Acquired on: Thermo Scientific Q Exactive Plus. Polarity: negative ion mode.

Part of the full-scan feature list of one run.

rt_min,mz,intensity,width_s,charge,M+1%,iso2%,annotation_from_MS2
0.78,449.1066,1.2e6,3,-,-,-,
0.78,628.1764,1.1e6,5,-,-,-,
0.80,179.0562,6.3e7,5,1,6,1,
0.80,139.0070,6.2e7,2,1,3,4,
0.80,165.0404,4.2e7,2,-,-,-,C5H9O6-
0.80,193.0354,2.2e7,4,1,5,-,C6H9O7-
0.80,89.0244,1.2e7,7,-,-,-,
0.80,161.0456,7.0e6,11,1,7,-,
0.80,119.0349,6.9e6,10,1,4,-,
0.80,113.0244,6.4e6,5,1,5,-,
0.80,325.1253,5.0e6,4,1,12,3,
0.80,341.1090,3.7e6,4,1,13,-,
0.80,101.0243,3.6e6,8,-,-,-,
0.80,143.0350,3.5e6,7,-,-,-,
0.80,131.0350,2.7e6,6,-,-,-,
0.80,347.0751,2.3e6,4,-,-,-,
0.80,170.9969,2.1e6,2,-,-,-,
0.80,203.0676,2.1e6,4,-,-,-,
0.80,481.1233,1.8e6,2,-,-,-,
0.80,247.0937,1.8e6,3,-,-,-,
0.80,474.1464,1.4e6,6,1,23,-,
0.81,256.0594,4.7e7,3,1,8,31,
0.81,308.0988,1.8e7,3,1,11,-,C11H18NO9-
0.81,283.0783,1.5e7,2,-,-,-,
0.81,195.0511,1.1e7,4,1,6,-,
0.81,387.1145,8.5e6,4,1,16,3,
0.81,242.0519,8.0e6,3,-,-,-,
0.81,185.0223,5.4e6,3,-,-,-,
0.81,345.0969,3.6e6,2,-,-,-,
0.81,549.1674,2.8e6,4,1,22,-,
0.81,367.1358,2.6e6,3,-,-,-,
0.81,404.1046,2.5e6,2,-,-,-,
0.81,360.0971,1.9e6,4,-,-,-,
0.81,418.1121,1.7e6,5,-,-,-,
0.81,187.0193,1.5e6,5,-,-,-,
0.81,357.1041,1.5e6,4,-,-,-,
0.81,353.1203,1.3e6,5,-,-,-,
0.81,351.0570,1.2e6,3,-,-,-,
0.81,459.1356,1.1e6,5,-,-,-,
0.82,135.0305,1.1e7,4,-,-,-,C4H7O5-
0.82,266.0883,8.6e6,3,1,10,-,C9H16NO8-
0.82,209.0667,4.0e6,4,-,-,-,C7H13O7-
0.82,220.0827,3.9e6,3,-,-,-,C8H14NO6-
0.82,191.0562,2.9e6,4,-,-,-,
0.82,217.0830,2.4e6,3,-,-,-,
0.82,327.0934,2.0e6,4,-,-,-,
0.82,173.0931,1.7e6,5,-,-,-,
0.82,428.1410,1.4e6,4,-,-,-,
0.82,275.0886,1.1e6,5,-,-,-,
0.84,149.0454,7.6e7,2,1,5,-,
0.84,139.0513,6.6e6,2,-,-,-,
0.84,359.0751,4.9e6,5,1,13,34,
0.84,115.0036,4.2e6,3,-,-,-,
0.84,177.0405,4.1e6,4,-,-,-,
0.84,531.1566,3.3e6,4,1,19,-,C19H31O17-
0.84,370.1353,2.4e6,2,1,10,-,
0.84,329.1091,2.2e6,7,-,-,-,
0.84,419.0961,1.9e6,4,-,-,-,
0.84,105.0193,1.9e6,2,-,-,-,
0.84,191.0198,1.9e6,4,-,-,-,
0.84,207.0511,1.8e6,4,-,-,-,
0.84,323.0984,1.8e6,5,-,-,-,
0.84,235.0460,1.7e6,2,-,-,-,
0.84,319.1146,1.6e6,5,-,-,-,
0.84,299.0981,1.4e6,5,-,-,-,
0.84,473.1513,1.3e6,2,-,-,-,
0.84,448.1128,1.2e6,5,-,-,-,
0.84,221.0667,1.1e6,5,-,-,-,
0.84,670.1867,1.1e6,4,-,-,-,
0.84,521.1278,1.1e6,4,-,-,-,
0.84,753.2524,1.1e6,3,-,-,-,
0.85,133.0142,6.2e7,3,-,-,-,C4H5O5-
0.85,163.0612,2.5e7,3,-,-,-,C6H11O5-
0.85,202.0721,2.3e7,3,-,-,-,C8H12NO5-
0.85,369.1037,1.7e7,3,1,14,-,C13H21O12-
0.85,188.0565,1.6e7,4,1,6,-,N-acetyl-dl-glutamic acid; C7H11NO5 [M-H]-
0.85,147.0299,1.5e7,6,-,-,-,
0.85,591.1776,1.3e7,3,1,23,7,
0.85,111.0199,9.4e6,3,-,-,-,
0.85,290.0881,8.0e6,3,-,-,-,C11H16NO8-
0.85,174.0408,7.7e6,3,-,-,-,
0.85,429.1248,4.9e6,3,-,-,-,C15H25O14-
0.85,581.1488,3.7e6,3,1,27,32,
0.85,166.0179,3.4e6,3,-,-,-,
0.85,633.1880,2.9e6,2,1,25,-,C23H37O20-
0.85,245.1143,2.6e6,2,-,-,-,
0.85,129.0193,2.6e6,3,-,-,-,
0.85,251.0779,2.2e6,4,-,-,-,C10H11N4O4-
0.85,273.0729,2.2e6,2,-,-,-,
0.85,145.0142,2.1e6,3,-,-,-,
0.85,289.0684,2.1e6,4,-,-,-,
0.85,267.0730,2.1e6,4,-,-,-,
0.85,116.0716,1.9e6,3,-,-,-,
0.85,175.0249,1.6e6,8,-,-,-,
0.85,227.0666,1.5e6,6,-,-,-,
0.85,795.2642,1.5e6,2,1,27,-,
0.85,218.0671,1.2e6,5,-,-,-,C8H12NO6-
0.85,231.0987,1.1e6,4,-,-,-,
0.85,382.1354,1.1e6,3,-,-,-,
0.85,229.0830,1.1e6,3,-,-,-,
0.85,957.3307,1.1e6,2,1,39,-,
0.86,103.0036,1.3e7,4,-,-,-,
0.86,182.0460,2.6e6,4,1,9,-,
0.86,189.0405,1.8e6,6,-,-,-,
0.89,269.0880,5.7e6,4,1,10,2,C9H17O9-
0.89,87.0087,1.6e6,10,-,-,-,
0.90,133.0507,8.5e6,5,1,5,-,
0.90,117.0193,3.4e6,2,1,9,-,
0.90,310.1145,1.1e6,5,1,13,-,
0.93,117.0193,7.3e6,5,1,4,-,
0.93,115.0037,3.7e6,6,1,3,-,
0.93,130.0874,3.1e6,6,1,6,-,
0.93,112.9856,1.7e6,9,-,-,-,
0.94,287.0886,2.4e6,7,1,13,-,C11H15N2O7-
0.94,241.0832,1.2e6,8,1,11,-,C10H13N2O5-
1.00,164.0718,2.2e6,6,1,9,-,C9H10NO2-
1.07,146.0460,1.7e6,4,-,-,-,C5H8NO4-
1.11,89.0245,1.7e6,3,-,-,-,
1.23,133.0143,3.3e6,6,1,4,1,
1.24,175.0613,1.4e6,4,-,-,-,
1.26,151.0261,6.0e7,3,1,5,-,
1.26,89.0244,4.3e7,3,1,3,-,
1.26,135.0313,2.8e7,3,-,-,-,
1.26,163.0613,2.6e7,3,1,6,-,
1.26,147.0300,2.4e7,3,-,-,-,C5H7O5-
1.26,202.0722,2.4e7,3,1,8,-,
1.26,111.0200,1.2e7,3,1,4,-,
1.26,174.0409,9.6e6,3,-,-,-,
1.26,103.0037,9.0e6,3,-,-,-,
1.26,187.0613,7.9e6,3,1,3,-,C8H11O5-
1.26,290.0883,7.0e6,3,1,12,-,C11H16NO8-
1.26,148.0439,6.9e6,3,-,-,-,
1.26,369.1040,6.1e6,3,1,13,3,
1.26,128.0354,4.4e6,3,1,5,-,
1.26,260.0777,3.9e6,3,-,-,-,C10H14NO7-
1.26,129.0194,3.7e6,3,-,-,-,
1.26,122.0248,3.2e6,3,-,-,-,
1.26,155.0099,2.6e6,3,-,-,-,
1.26,161.0456,2.5e6,3,1,9,-,
1.26,191.0199,2.2e6,3,-,-,-,
1.26,429.1251,2.1e6,4,1,18,-,C15H25O14-
1.26,177.0406,2.1e6,3,-,-,-,
1.26,635.2041,2.1e6,3,-,-,-,
1.26,413.1302,2.0e6,3,-,-,-,
1.26,531.1570,1.8e6,3,1,21,-,C19H31O17-
1.26,139.0514,1.8e6,3,-,-,-,
1.26,172.0617,1.5e6,3,-,-,-,
1.26,145.0143,1.5e6,3,-,-,-,
1.26,681.2107,1.5e6,3,-,-,-,
1.26,407.1309,1.4e6,3,-,-,-,
1.26,186.0410,1.3e6,3,-,-,-,
1.26,251.0775,1.2e6,3,-,-,-,
1.26,167.0211,1.2e6,3,-,-,-,
1.26,229.0831,1.2e6,3,-,-,-,
1.26,473.1515,1.1e6,3,-,-,-,
1.28,133.0507,1.2e7,3,1,5,-,
1.28,591.1779,9.1e6,3,1,23,7,
1.28,243.0623,7.2e6,3,1,9,-,
1.28,289.0679,3.2e6,3,-,-,-,
1.28,243.0987,1.4e6,4,1,12,-,
1.28,160.0616,1.1e6,3,-,-,-,
1.32,188.0565,2.7e7,5,1,7,1,
1.36,180.0666,4.7e7,4,1,10,-,
1.36,245.1143,1.8e6,4,1,11,-,C10H17N2O5-
1.36,159.0663,1.6e6,4,1,7,-,C7H11O4-
1.36,361.1408,1.4e6,3,1,17,-,C18H21N2O6-
1.37,189.0406,2.0e6,5,1,8,-,
1.40,117.0193,2.8e6,3,-,-,-,
1.41,115.0037,3.3e6,3,1,5,1,
1.45,175.0249,1.4e6,5,1,6,-,Tricarballylic acid; C6H8O6 [M-H]-
1.45,260.0235,1.3e6,5,1,9,4,
1.46,117.0193,1.1e7,3,1,4,1,
1.46,89.0244,1.7e6,4,-,-,-,
1.46,292.1039,1.1e6,4,1,13,-,C11H18NO8-
1.47,147.0299,1.4e7,4,1,5,1,C5H7O5-
1.47,282.0844,2.6e6,5,1,10,1,
1.49,273.0729,6.1e6,5,1,11,2,
1.49,227.0675,4.4e6,5,1,10,1,
1.49,222.0409,2.5e6,6,1,11,-,
1.50,173.0932,3.6e6,5,1,7,-,C7H13N2O3-
1.50,267.0736,2.9e6,5,1,10,1,
1.50,290.0631,2.4e6,6,1,9,2,
1.50,218.0671,1.3e6,5,1,9,-,C8H12NO6-
1.52,103.0401,2.8e6,4,1,4,1,
1.55,231.0988,2.6e6,6,1,10,1,
1.57,245.1144,3.4e6,5,1,11,1,C10H17N2O5-
1.60,161.0456,2.7e6,3,1,7,-,C6H9O5-
1.61,133.0506,2.0e6,5,1,5,-,
1.62,130.0873,9.0e6,6,1,6,-,
1.64,125.0356,3.5e6,7,1,5,1,
1.64,266.0896,1.5e6,5,1,11,1,
1.72,251.0786,4.7e6,6,1,10,-,
1.73,182.0460,2.0e6,7,1,8,1,
1.78,633.1883,1.7e6,7,1,26,7,C23H37O20-
1.78,89.0244,1.3e6,10,-,-,-,
1.92,103.0401,4.1e6,6,1,4,1,
2.03,89.0245,1.2e6,8,-,-,-,
2.11,147.0663,1.8e6,4,1,6,1,
2.22,131.0350,1.3e6,8,1,5,1,
2.29,633.1882,1.1e6,9,1,26,7,
2.33,89.0244,1.2e6,5,-,-,-,
2.41,164.0718,4.2e6,4,-,-,-,
2.42,165.0418,1.4e6,9,1,6,1,
2.47,115.0400,1.7e6,8,1,5,1,
2.48,222.0409,1.1e6,7,1,11,1,
2.49,164.0718,8.0e6,5,1,9,-,C9H10NO2-
2.49,277.0864,1.3e6,7,1,10,4,
2.49,89.0244,1.2e6,8,-,-,-,
2.53,164.0718,1.0e7,2,-,-,-,C9H10NO2-
2.62,164.0717,1.7e7,6,-,-,-,
2.62,287.0885,5.7e6,10,1,12,2,C11H15N2O7-
2.62,304.0786,3.8e6,11,1,10,2,
2.62,241.0831,3.1e6,10,1,10,1,
2.64,89.0244,1.3e6,7,-,-,-,
2.66,164.0717,2.3e7,3,1,10,-,
2.69,164.0717,2.2e7,3,1,10,-,
2.83,89.0244,1.1e6,9,-,-,-,
2.91,89.0245,1.1e6,7,-,-,-,
3.03,89.0245,1.1e6,2,-,-,-,
3.08,89.0245,1.1e6,3,-,-,-,
3.18,89.0245,1.1e6,2,-,-,-,
3.20,187.1089,2.5e6,8,1,9,1,
3.22,89.0244,1.2e6,7,-,-,-,
3.34,245.1143,1.7e6,8,1,11,1,C10H17N2O5-
3.36,259.1300,1.1e6,8,1,12,-,C11H19N2O5-
3.40,218.1034,8.8e6,9,1,10,1,
3.40,89.0245,1.1e6,3,-,-,-,
3.45,89.0245,1.1e6,2,-,-,-,
3.64,89.0244,1.1e6,6,-,-,-,
3.68,187.1089,1.4e6,6,1,9,1,
3.69,89.0245,1.1e6,1,-,-,-,
3.80,89.0244,1.1e6,7,-,-,-,
3.81,245.1144,1.5e6,5,1,11,2,C10H17N2O5-
3.85,89.0245,1.1e6,7,-,-,-,
3.87,117.0557,1.3e6,4,-,-,-,
3.89,206.0461,1.1e6,6,1,11,-,
3.92,117.0558,2.4e6,3,-,-,-,
3.93,277.1196,1.1e6,7,1,15,1,
3.95,89.0245,1.1e6,2,-,-,-,
3.97,117.0557,3.0e6,3,-,-,-,
4.09,117.0557,5.4e6,7,1,5,-,
4.12,89.0245,1.1e6,10,-,-,-,
4.14,117.0557,1.1e7,3,1,6,1,
4.16,149.0278,1.2e6,12,-,-,-,
4.22,149.0278,2.7e6,4,1,5,4,
4.27,89.0244,1.1e6,7,-,-,-,
4.39,161.0820,3.3e6,4,1,7,1,C7H13O4-
4.44,158.0823,1.2e6,3,-,-,-,
4.52,203.0827,2.1e7,4,1,12,-,
4.52,407.1724,2.0e6,3,1,23,3,C22H23N4O4-
4.54,251.1138,2.9e6,3,1,10,-,
4.56,181.0507,3.9e7,4,1,10,1,
4.56,227.1403,3.6e6,10,1,11,1,
4.56,363.1087,1.2e6,3,1,20,3,C18H19O8-
4.58,286.0028,1.8e6,3,1,11,4,
4.68,158.0823,3.1e6,3,1,8,1,
4.71,259.1301,1.2e6,3,1,12,1,C11H19N2O5-
4.72,89.0245,1.1e6,12,-,-,-,
4.75,190.0545,1.8e6,4,1,7,4,N-acetyl-dl-methionine; C7H13NO3S [M-H]-
4.90,209.0933,1.6e6,3,1,12,-,
4.97,129.0557,6.9e6,6,1,6,1,
4.99,382.1145,2.1e6,4,1,18,3,C17H20NO9-
4.99,399.1046,1.4e6,4,1,17,3,
5.07,175.0613,2.3e6,4,1,7,1,
5.12,137.0245,2.1e6,4,1,7,1,
5.13,295.1400,2.9e6,3,1,13,2,
5.34,206.0458,7.9e7,3,1,11,1,
5.34,413.0990,6.9e6,3,1,21,3,
5.34,269.0416,3.3e6,9,1,11,2,
5.34,162.0561,2.9e6,3,1,8,-,
5.35,89.0244,1.1e6,7,-,-,-,
5.43,181.0508,5.9e6,4,1,10,1,
5.48,129.0557,7.7e6,4,1,6,1,
5.55,165.0194,2.7e6,5,-,-,-,
5.60,268.1352,3.7e6,3,1,13,1,
5.60,339.1661,2.9e6,3,1,15,2,
5.60,382.1145,1.7e6,4,1,19,3,C17H20NO9-
5.65,165.0194,9.9e6,2,1,9,1,
5.65,121.0295,1.7e6,3,1,7,-,
5.67,305.0702,2.1e6,3,1,12,4,C12H17O7S-
5.70,229.0984,5.1e6,4,1,14,1,
5.77,382.1146,1.1e6,4,-,-,-,
5.89,172.0981,2.6e6,4,1,8,-,
5.91,504.1779,1.7e6,3,1,30,5,
5.97,383.1924,2.9e6,2,1,17,3,
5.99,285.1709,4.4e6,3,1,16,2,
6.00,229.0984,1.4e6,4,1,14,1,Tetrahydroharman-3-carboxylic acid; C13H14N2O2 [M-H]-
6.07,400.1404,1.4e6,5,1,22,4,
6.11,89.0245,1.1e6,8,-,-,-,
6.13,121.0295,1.7e6,6,1,7,-,
6.16,160.0404,2.6e6,4,1,8,-,
6.20,461.9968,1.4e6,5,1,13,10,
6.21,441.0128,6.6e6,4,1,14,93,
6.21,458.0029,4.4e6,5,1,14,97,
6.21,445.0066,1.8e6,4,1,16,11,
6.22,227.1290,2.5e6,3,1,13,1,
6.22,89.0244,1.1e6,7,-,-,-,
6.24,131.0713,2.4e7,4,1,6,1,C6H11O3-
6.26,172.0980,2.9e6,4,1,8,-,
6.32,427.2186,2.6e6,3,1,19,3,
6.39,190.0511,1.3e7,4,1,11,-,
6.43,172.0981,1.4e6,5,-,-,-,
6.48,172.0981,1.7e6,2,-,-,-,
6.54,172.0981,6.2e6,3,1,8,1,
6.55,225.1135,3.3e6,6,1,13,1,
6.61,471.2452,2.4e6,3,1,22,4,
6.66,163.0403,1.9e6,3,-,-,-,
6.66,209.0458,3.3e6,3,1,12,1,C10H9O5-
6.76,163.0403,3.9e6,6,1,10,-,
6.79,165.0558,1.9e6,3,-,-,-,
6.80,163.0402,1.2e7,2,1,10,1,
6.81,119.0502,1.5e6,4,1,8,-,
6.86,165.0558,5.7e6,4,-,-,-,
6.88,515.2711,2.2e6,3,1,24,5,
6.90,321.1458,4.5e6,7,1,17,2,
6.93,173.0820,2.1e6,3,1,8,1,
6.99,165.0558,2.7e7,3,1,11,1,
6.99,195.0664,2.9e6,4,1,10,-,
7.01,147.0452,1.5e6,3,1,9,-,
7.03,225.0770,2.6e6,4,1,12,1,
7.09,166.0591,1.2e6,2,-,-,-,
7.09,211.0614,1.1e6,3,1,10,1,
7.12,559.2973,1.8e6,3,1,27,5,
7.13,220.0618,1.2e6,4,1,12,-,
7.14,206.0825,2.8e6,3,1,11,-,
7.29,193.0507,4.1e6,3,1,11,1,
7.34,603.3237,1.6e6,3,1,29,7,
7.36,217.1084,1.6e6,3,1,9,-,
7.39,339.0723,4.7e6,3,1,16,2,
7.39,223.0614,1.5e6,3,1,11,-,
7.40,186.1137,1.8e6,4,1,10,-,C9H16NO3-
7.41,679.3759,1.2e6,3,1,30,8,
7.48,204.0666,4.2e7,4,1,12,-,
7.48,409.1406,2.0e6,3,1,23,3,C22H21N2O6-
7.55,647.3499,1.4e6,3,1,31,8,
7.61,723.4026,1.6e6,3,1,34,9,
7.64,186.1137,2.9e6,3,1,9,-,C9H16NO3-
7.74,691.3760,1.1e6,3,1,33,9,
7.75,335.1617,1.3e6,3,1,18,2,
7.78,767.4512,1.8e6,3,1,37,10,
7.80,514.2851,1.5e6,2,1,29,4,
7.83,422.1761,1.1e6,3,1,22,3,
7.95,811.4787,2.0e6,2,1,38,11,
7.96,144.0456,4.1e6,5,1,10,-,
8.04,283.0678,1.9e6,4,1,7,6,
8.10,855.5308,1.8e6,3,1,42,13,
8.23,187.0978,7.9e6,3,1,9,1,
8.25,220.0982,1.5e6,3,1,12,-,
8.25,899.5598,2.0e6,3,1,43,13,
8.27,335.1618,1.4e6,3,1,18,2,C17H23N2O5-
8.34,245.1397,1.2e6,3,1,12,-,
8.39,943.5705,1.7e6,3,1,45,16,
8.41,243.1240,2.1e6,5,1,14,1,
8.52,987.5987,1.6e6,3,1,48,15,
8.57,293.1035,2.7e6,4,1,16,2,
8.64,1031.6266,1.4e6,3,1,50,18,
8.68,815.4161,1.1e6,6,1,40,12,
8.76,317.1510,9.0e6,3,1,18,2,
8.76,1075.6341,1.2e6,3,1,52,18,
8.84,514.2851,6.5e6,3,1,30,4,
8.87,112.9857,1.1e6,59,-,-,-,
8.90,200.1296,1.3e6,4,1,10,-,
8.92,243.1241,1.9e6,3,1,12,1,
8.96,283.1191,2.0e6,6,1,14,1,
9.04,317.1509,9.6e6,3,1,18,2,C17H21N2O4-
9.07,112.9857,1.1e6,2,-,-,-,
9.09,357.1019,1.2e6,3,1,16,4,
9.20,253.0509,8.2e6,3,1,16,1,
9.24,112.9857,1.1e6,14,-,-,-,
9.42,112.9857,1.1e6,6,-,-,-,
9.48,589.3035,7.5e7,4,1,38,8,
9.48,1179.6375,3.6e6,3,1,76,34,
9.48,652.2990,2.2e6,5,1,39,9,
9.50,201.1134,2.0e6,4,1,12,-,C10H17O4-
9.59,112.9858,1.1e6,7,-,-,-,
9.76,653.3399,1.4e6,4,1,33,8,C30H53O15-
9.76,112.9858,1.2e6,4,-,-,-,
9.82,112.9858,1.1e6,6,-,-,-,
9.89,442.1912,2.7e6,3,1,23,3,C21H32NO7S-
9.89,112.9858,1.2e6,3,-,-,-,
9.90,469.2814,3.4e6,3,1,28,5,
9.90,423.2759,1.8e6,3,1,26,4,C24H39O6-
9.94,112.9858,1.1e6,3,-,-,-,
10.08,112.9857,1.2e6,11,-,-,-,
10.09,469.2812,1.1e6,3,-,-,-,
10.13,407.2805,1.0e8,3,1,27,4,C24H39O5-
10.13,453.2861,6.1e7,3,1,27,5,
10.13,815.5918,2.0e7,3,1,52,16,
10.13,470.2762,4.5e6,3,1,28,5,
10.13,492.2972,2.4e6,4,1,29,6,
10.13,837.5990,1.8e6,3,1,50,19,
10.13,443.2573,1.6e6,3,1,26,26,
10.13,475.2682,1.5e6,5,1,27,-,C25H40NaO7-
10.17,112.9857,1.2e6,2,-,-,-,
10.20,112.9857,1.2e6,5,-,-,-,
10.36,112.9858,1.2e6,10,-,-,-,
10.48,514.2853,4.3e6,3,1,29,4,
10.50,112.9858,1.2e6,9,-,-,-,
10.51,487.2381,1.7e6,3,1,26,3,
10.58,273.0774,1.8e6,4,1,15,1,
